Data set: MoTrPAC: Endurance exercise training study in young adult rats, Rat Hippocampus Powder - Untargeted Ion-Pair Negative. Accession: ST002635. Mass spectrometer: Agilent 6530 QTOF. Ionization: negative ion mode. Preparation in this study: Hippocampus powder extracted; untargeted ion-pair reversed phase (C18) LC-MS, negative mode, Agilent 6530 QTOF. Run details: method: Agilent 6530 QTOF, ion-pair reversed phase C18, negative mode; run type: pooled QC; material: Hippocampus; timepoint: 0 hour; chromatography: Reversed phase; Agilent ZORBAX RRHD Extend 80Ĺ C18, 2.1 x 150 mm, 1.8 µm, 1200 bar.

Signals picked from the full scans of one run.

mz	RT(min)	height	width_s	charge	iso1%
921.053	13.81	1.0e3	12	-	-
757.033	13.82	1.7e3	9	-	-
854.059	13.82	1.7e3	12	-	-
701.023	13.82	1.6e3	11	-	-
784.043	13.82	1.6e3	11	-	-
744.036	13.82	1.4e3	11	-	-
858.059	13.82	1.3e3	13	-	-
798.042	13.82	1.3e3	10	-	-
669.012	13.82	1.2e3	19	-	-
811.063	13.84	1.5e3	7	-	-
817.058	13.84	1.4e3	8	-	-
848.071	13.84	1.3e3	19	-	-
985.000	13.84	1.3e3	24	-	-
954.052	13.84	1.2e3	20	-	-
663.020	13.84	1.1e3	10	-	-
674.027	13.84	1.1e3	9	-	-
849.065	13.86	1.7e3	8	-	-
820.060	13.86	1.7e3	30	-	-
707.037	13.86	1.6e3	8	-	-
829.062	13.86	1.3e3	9	-	-
689.020	13.86	1.3e3	10	-	-
708.041	13.86	1.3e3	8	-	-
697.037	13.87	1.7e3	6	-	-
496.312	13.87	1.6e3	32	-	-
514.359	13.87	1.5e3	5	-	-
856.068	13.87	1.3e3	16	-	-
772.045	13.87	1.3e3	17	-	-
841.045	13.87	1.3e3	15	-	-
753.045	13.87	1.2e3	16	-	-
645.020	13.87	1.2e3	5	-	-
474.224	13.87	1.1e3	14	-	-
907.045	13.87	1.0e3	10	-	-
982.023	13.87	9.8e2	27	-	-
699.019	13.89	1.6e3	12	-	-
723.022	13.89	1.6e3	8	-	-
866.063	13.89	1.5e3	21	-	-
743.041	13.89	1.3e3	11	-	-
426.261	13.89	1.2e3	6	-	-
899.053	13.89	1.1e3	10	1	91
760.049	13.89	1.1e3	7	-	-
678.006	13.89	1.0e3	11	-	-
551.326	13.89	9.7e2	5	-	-
837.047	13.91	1.6e3	8	-	-
795.045	13.91	1.4e3	8	-	-
842.065	13.91	1.3e3	14	-	-
814.041	13.91	1.3e3	15	-	-
888.069	13.91	1.2e3	11	-	-
750.050	13.91	1.2e3	4	-	-
846.048	13.91	1.1e3	4	-	-
481.302	13.91	1.1e3	17	-	-
1139.046	13.91	1.1e3	7	-	-
706.027	13.91	9.7e2	6	-	-
777.049	13.92	1.2e3	12	-	-
751.028	13.92	1.2e3	10	-	-
870.064	13.92	1.1e3	8	-	-
844.058	13.92	1.1e3	12	-	-
839.030	13.92	1.1e3	9	-	-
656.831	13.94	3.0e3	71	-	-
741.028	13.94	1.4e3	5	-	-
804.050	13.94	1.3e3	16	-	-
824.058	13.94	1.3e3	6	-	-
850.063	13.94	1.2e3	22	-	-
1171.068	13.94	1.1e3	8	-	-
766.043	13.94	1.1e3	11	-	-
401.898	13.96	2.6e3	88	-	-
868.064	13.96	2.4e3	59	-	-
1121.061	13.96	1.3e3	7	-	-
551.030	13.96	1.3e3	21	-	-
1000.106	13.96	1.2e3	6	-	-
711.027	13.96	1.2e3	12	-	-
776.058	13.96	1.2e3	4	-	-
862.050	13.96	1.1e3	7	-	-
787.042	13.96	1.0e3	10	-	-
880.069	13.96	1.0e3	34	-	-
490.239	13.96	1.0e3	5	-	-
774.064	13.96	1.0e3	8	-	-
951.040	13.96	9.9e2	20	-	-
402.299	13.96	9.8e2	19	-	-
741.809	13.97	3.4e3	61	-	-
473.220	13.97	2.9e3	22	-	-
472.254	13.97	1.5e3	19	-	-
831.059	13.97	1.4e3	5	-	-
695.022	13.97	1.2e3	4	-	-
838.087	13.97	1.1e3	7	-	-
833.041	13.97	1.1e3	13	-	-
785.062	13.97	1.1e3	9	-	-
779.026	13.97	9.9e2	6	-	-
411.250	13.99	3.0e3	6	-	-
1189.064	13.99	1.4e3	12	-	-
1091.053	13.99	1.3e3	11	-	-
1085.064	13.99	1.3e3	10	-	-
810.049	13.99	1.2e3	15	-	-
786.056	13.99	1.1e3	5	-	-
756.042	13.99	1.1e3	14	-	-
809.037	13.99	1.0e3	6	-	-
871.057	13.99	1.0e3	5	-	-
1143.052	14.01	1.5e3	7	-	-
762.035	14.01	1.3e3	7	-	-
1071.041	14.01	1.2e3	12	-	-
757.029	14.01	1.2e3	7	-	-
784.047	14.01	1.1e3	6	-	-
1093.050	14.01	1.0e3	12	-	-
918.079	14.01	1.0e3	15	-	-
937.061	14.01	1.0e3	15	-	-
826.786	14.02	4.0e3	45	-	-
1099.049	14.02	1.6e3	22	-	-
1165.056	14.02	1.4e3	11	-	-
1119.054	14.02	1.2e3	16	-	-
997.039	14.02	1.2e3	5	-	-
727.028	14.02	1.1e3	6	-	-
859.056	14.02	9.7e2	12	-	-
1123.017	14.04	1.7e3	16	-	-
1169.058	14.04	1.6e3	12	-	-
1193.065	14.04	1.6e3	14	-	-
1011.044	14.04	1.1e3	13	-	-
479.265	14.04	1.0e3	5	-	-
795.032	14.04	9.7e2	5	-	-
391.289	14.06	1.9e3	29	-	-
1115.055	14.06	1.8e3	7	-	-
1117.054	14.06	1.5e3	9	-	-
1151.060	14.06	1.3e3	13	-	-
834.038	14.06	1.3e3	12	-	-
1079.052	14.06	1.3e3	12	-	-
1085.050	14.06	1.2e3	4	-	-
944.056	14.06	1.0e3	12	-	-
1123.029	14.07	2.3e3	12	-	-
486.876	14.07	2.2e3	68	-	-
1149.056	14.07	1.9e3	15	-	-
1187.060	14.07	1.6e3	17	-	-
1109.062	14.07	1.2e3	10	-	-
1027.040	14.07	1.0e3	12	-	-
838.048	14.07	1.0e3	10	-	-
915.031	14.07	9.7e2	15	-	-
1106.065	14.09	1.3e3	18	-	-
933.050	14.09	1.1e3	8	-	-
1025.039	14.09	1.1e3	14	-	-
1012.065	14.09	1.0e3	8	-	-
1007.022	14.12	1.2e3	6	-	-
844.044	14.12	1.0e3	12	-	-
1189.051	14.14	1.8e3	16	-	-
1089.036	14.14	1.5e3	27	-	-
1047.050	14.14	1.3e3	14	-	-
970.039	14.14	1.1e3	15	-	-
1046.057	14.14	1.0e3	10	-	-
996.740	14.16	4.2e3	44	-	-
1141.054	14.16	1.9e3	16	1	76
1167.054	14.16	1.8e3	19	-	-
1085.042	14.16	1.8e3	11	-	-
1135.056	14.16	1.7e3	22	-	-
1107.042	14.16	1.6e3	11	-	-
1087.049	14.16	1.5e3	20	-	-
1001.034	14.16	1.4e3	11	-	-
1039.050	14.16	1.4e3	19	-	-
1116.060	14.16	1.4e3	5	-	-
1023.044	14.16	1.4e3	20	-	-
1054.066	14.16	1.4e3	8	-	-
1190.083	14.16	1.4e3	7	-	-
1060.045	14.16	1.3e3	9	-	-
987.044	14.16	1.3e3	5	-	-
1108.063	14.16	1.2e3	16	-	-
911.763	14.17	4.0e3	33	-	-
1166.695	14.17	3.6e3	32	-	-
1197.056	14.17	2.3e3	22	1	60
1195.059	14.17	2.1e3	23	-	-
1075.049	14.17	1.9e3	16	-	-
1129.056	14.17	1.8e3	24	-	-
1163.056	14.17	1.7e3	24	-	-
1151.057	14.17	1.7e3	8	-	-
1175.058	14.17	1.6e3	29	-	-
1040.045	14.17	1.6e3	15	-	-
327.196	14.17	1.5e3	11	-	-
1145.045	14.17	1.5e3	25	1	90
1103.047	14.17	1.4e3	18	-	-
1069.045	14.17	1.3e3	27	-	-
985.017	14.17	1.3e3	20	-	-
1019.039	14.17	1.3e3	17	-	-
947.034	14.17	1.0e3	5	-	-
1013.040	14.17	9.9e2	20	-	-
1081.718	14.19	3.6e3	32	-	-
571.854	14.19	2.6e3	11	-	-
953.046	14.19	2.2e3	68	1	63
1187.051	14.19	2.1e3	11	-	-
1133.045	14.19	1.9e3	8	-	-
1131.049	14.19	1.8e3	7	-	-
1140.069	14.19	1.7e3	11	-	-
1091.038	14.19	1.7e3	22	-	-
1113.055	14.19	1.7e3	18	-	-
1125.052	14.19	1.7e3	26	-	-
1191.057	14.19	1.7e3	23	-	-
1141.039	14.19	1.6e3	13	-	-
1139.050	14.19	1.5e3	10	-	-
1009.030	14.19	1.3e3	10	1	95
1036.050	14.19	1.3e3	14	1	100
1071.046	14.19	1.3e3	4	1	99
586.327	14.19	1.2e3	6	-	-
958.040	14.19	1.2e3	10	1	70
925.024	14.19	9.8e2	11	1	77
1123.024	14.21	2.0e3	13	-	-
1147.053	14.21	2.0e3	24	-	-
1155.054	14.21	1.9e3	22	1	76
1090.060	14.21	1.9e3	8	-	-
1119.043	14.21	1.8e3	18	-	-
1053.041	14.21	1.7e3	18	-	-
1127.054	14.21	1.6e3	20	-	-
1068.060	14.21	1.5e3	13	-	-
1058.053	14.21	1.5e3	15	-	-
1098.062	14.21	1.4e3	19	-	-
1077.046	14.21	1.4e3	22	-	-
1112.065	14.21	1.4e3	17	-	-
1170.064	14.21	1.4e3	19	-	-
1000.051	14.21	1.4e3	11	-	-
1017.036	14.21	1.3e3	5	-	-
961.033	14.21	1.3e3	16	1	78
1180.072	14.21	1.3e3	12	-	-
1031.047	14.21	1.2e3	4	-	-
542.322	14.21	1.2e3	4	-	-
972.050	14.21	1.1e3	10	1	75
921.036	14.21	1.1e3	9	-	-
943.026	14.21	1.1e3	6	-	-
1024.048	14.21	1.1e3	17	-	-
390.311	14.21	1.0e3	10	-	-
975.037	14.21	9.7e2	14	-	-
1161.054	14.22	2.2e3	24	-	-
472.260	14.22	2.1e3	19	-	-
1039.026	14.22	1.8e3	11	-	-
1115.045	14.22	1.8e3	10	-	-
1055.039	14.22	1.8e3	10	-	-
1165.052	14.22	1.8e3	15	-	-
1196.069	14.22	1.8e3	13	-	-
1105.052	14.22	1.7e3	22	-	-
1082.058	14.22	1.6e3	8	-	-
1122.066	14.22	1.5e3	15	-	-
1061.046	14.22	1.4e3	23	1	98
1020.046	14.22	1.4e3	9	1	81
1088.058	14.22	1.4e3	5	-	-
1049.043	14.22	1.4e3	19	-	-
995.033	14.22	1.2e3	9	-	-
999.047	14.22	1.1e3	6	-	-
498.295	14.22	1.1e3	16	-	-
993.040	14.22	1.1e3	22	-	-
1059.021	14.24	1.4e3	9	-	-
1009.000	14.24	1.3e3	14	-	-
976.035	14.24	1.3e3	8	-	-
965.019	14.24	1.2e3	11	1	77
739.394	14.26	2.8e3	8	-	-
1185.054	14.26	2.0e3	23	1	78
494.285	14.26	1.9e3	15	-	-
1137.051	14.26	1.7e3	22	-	-
824.373	14.26	1.7e3	7	-	-
1066.057	14.26	1.6e3	8	-	-
1100.060	14.26	1.6e3	10	-	-
1029.040	14.26	1.6e3	10	1	91
1065.037	14.26	1.5e3	14	-	-
1071.026	14.26	1.5e3	10	-	-
1126.063	14.26	1.5e3	15	-	-
1026.066	14.26	1.5e3	9	-	-
1104.045	14.26	1.5e3	21	-	-
1114.064	14.26	1.5e3	11	-	-
1047.038	14.26	1.4e3	9	-	-
1012.046	14.26	1.4e3	15	-	-
1094.066	14.26	1.4e3	17	-	-
112.986	14.26	1.3e3	10	-	-
988.056	14.26	1.1e3	8	-	-
930.052	14.26	1.0e3	10	-	-
965.036	14.26	9.8e2	19	-	-
1155.030	14.27	1.9e3	12	-	-
1152.052	14.27	1.7e3	11	-	-
1080.036	14.27	1.6e3	5	-	-
1053.012	14.27	1.5e3	10	-	-
1159.015	14.27	1.5e3	13	-	-
1057.021	14.27	1.4e3	13	-	-
991.011	14.27	1.3e3	14	-	-
948.035	14.27	1.2e3	10	-	-
434.275	14.27	1.2e3	7	-	-
973.016	14.27	9.8e2	11	-	-
572.311	14.29	3.6e3	16	-	-
1101.048	14.29	1.9e3	15	-	-
1174.068	14.29	1.8e3	11	-	-
1093.042	14.29	1.8e3	13	-	-
1178.064	14.29	1.7e3	14	-	-
1050.052	14.29	1.7e3	14	1	88
1067.047	14.29	1.6e3	11	-	-
1146.066	14.29	1.5e3	10	-	-
494.332	14.29	1.5e3	14	-	-
1157.045	14.29	1.5e3	9	-	-
1164.072	14.29	1.5e3	9	-	-
407.266	14.29	1.5e3	9	-	-
1096.060	14.29	1.4e3	8	-	-
1005.031	14.29	1.2e3	23	-	-
979.033	14.29	1.2e3	12	-	-
1025.040	14.29	1.1e3	8	-	-
1144.034	14.31	1.9e3	15	-	-
1174.027	14.31	1.9e3	22	-	-
1068.027	14.31	1.7e3	9	-	-
1171.016	14.31	1.6e3	15	-	-
1095.018	14.31	1.5e3	6	-	-
1105.015	14.31	1.5e3	19	-	-
1111.030	14.31	1.5e3	8	-	-
954.018	14.31	1.4e3	12	-	-
1024.012	14.31	1.4e3	12	-	-
996.006	14.31	1.3e3	22	-	-
231.937	14.31	1.3e3	15	-	-
922.015	14.31	9.8e2	13	-	-
1154.051	14.32	1.6e3	22	-	-
1109.021	14.34	1.6e3	23	-	-
1034.014	14.34	1.6e3	18	-	-
1145.014	14.34	1.6e3	13	-	-
1120.020	14.34	1.5e3	15	1	111
1156.024	14.34	1.5e3	11	-	-
1014.016	14.34	1.5e3	8	-	-
1101.007	14.34	1.4e3	11	-	-
1083.007	14.34	1.4e3	7	-	-
1051.009	14.34	1.4e3	11	-	-
1023.009	14.34	1.3e3	17	-	-
893.172	14.36	4.7e3	5	1	38
978.146	14.36	4.1e3	5	-	-
944.951	14.36	3.3e3	9	-	-
1063.119	14.36	3.1e3	5	1	50
328.135	14.36	2.6e3	5	-	-
468.273	14.36	2.2e3	16	-	-
1116.021	14.36	1.8e3	13	-	-
1166.027	14.36	1.8e3	19	-	-
1167.010	14.36	1.7e3	11	-	-
1192.041	14.36	1.7e3	12	-	-
1133.014	14.36	1.7e3	15	-	-
511.144	14.36	1.6e3	5	-	-
1131.020	14.36	1.6e3	21	-	-
1129.021	14.36	1.5e3	14	-	-
1197.021	14.36	1.5e3	11	1	107
1187.016	14.36	1.4e3	9	-	-
1021.005	14.36	1.3e3	13	-	-
517.093	14.36	1.2e3	6	-	-
997.008	14.36	1.2e3	6	-	-
994.018	14.36	1.2e3	8	-	-
1045.014	14.36	1.1e3	13	-	-
971.016	14.36	9.6e2	12	-	-
764.496	14.37	4.0e3	5	1	40
429.142	14.37	3.7e3	5	-	-
432.117	14.37	3.5e3	5	-	-
563.294	14.37	3.0e3	7	-	-
1148.088	14.37	2.9e3	7	-	-
673.403	14.37	2.8e3	5	1	42
514.119	14.37	2.2e3	6	-	-
1150.025	14.37	1.9e3	17	-	-
1183.028	14.37	1.8e3	13	1	115
1095.121	14.37	1.8e3	7	-	-
1138.030	14.37	1.6e3	10	-	-
750.389	14.37	1.5e3	6	1	68
1193.017	14.37	1.5e3	5	-	-
1079.009	14.37	1.4e3	11	-	-
986.019	14.37	1.4e3	20	-	-
1029.010	14.37	1.3e3	7	-	-
1055.020	14.37	1.3e3	7	-	-
978.008	14.37	1.3e3	15	-	-
934.007	14.37	1.3e3	12	-	-
953.014	14.37	1.1e3	9	-	-
1047.021	14.39	1.1e3	21	-	-
977.009	14.39	1.1e3	11	-	-
585.275	14.41	4.6e3	6	-	-
670.249	14.41	4.5e3	5	-	-
840.200	14.41	2.8e3	7	-	-
755.227	14.41	2.7e3	7	-	-
1190.035	14.41	1.9e3	17	-	-
1016.015	14.41	1.8e3	13	-	-
1191.013	14.41	1.8e3	9	-	-
1052.021	14.41	1.6e3	14	-	-
1103.015	14.41	1.5e3	9	-	-
925.177	14.41	1.4e3	6	-	-
966.007	14.41	1.1e3	9	-	-
955.988	14.41	1.1e3	10	-	-
1153.035	14.41	1.1e3	9	-	-
1025.017	14.41	1.0e3	16	-	-
1136.021	14.42	1.8e3	22	1	94
1112.019	14.42	1.8e3	11	-	-
1164.038	14.42	1.8e3	12	-	-
1180.028	14.42	1.8e3	20	-	-
1172.027	14.42	1.8e3	15	-	-
1110.023	14.42	1.7e3	19	-	-
1106.030	14.42	1.7e3	8	-	-
1126.030	14.42	1.7e3	13	-	-
1117.014	14.42	1.6e3	7	-	-
1158.018	14.42	1.6e3	8	-	-
970.008	14.42	1.5e3	8	-	-
1179.011	14.42	1.5e3	12	-	-
1160.008	14.42	1.5e3	9	-	-
741.788	14.42	1.4e3	16	-	-
1143.013	14.42	1.4e3	20	-	-
940.019	14.42	1.3e3	20	-	-
1047.005	14.42	1.3e3	9	-	-
990.014	14.42	1.3e3	20	-	-
1009.011	14.42	1.2e3	21	-	-
1037.008	14.42	1.2e3	12	-	-
946.988	14.42	1.1e3	13	-	-
1087.007	14.42	1.1e3	11	-	-
1004.996	14.42	1.0e3	10	-	-
637.047	14.44	3.6e3	9	-	-
552.071	14.44	3.6e3	9	-	-
484.265	14.44	3.4e3	22	-	-
722.021	14.44	3.0e3	7	-	-
379.147	14.44	2.7e3	8	-	-
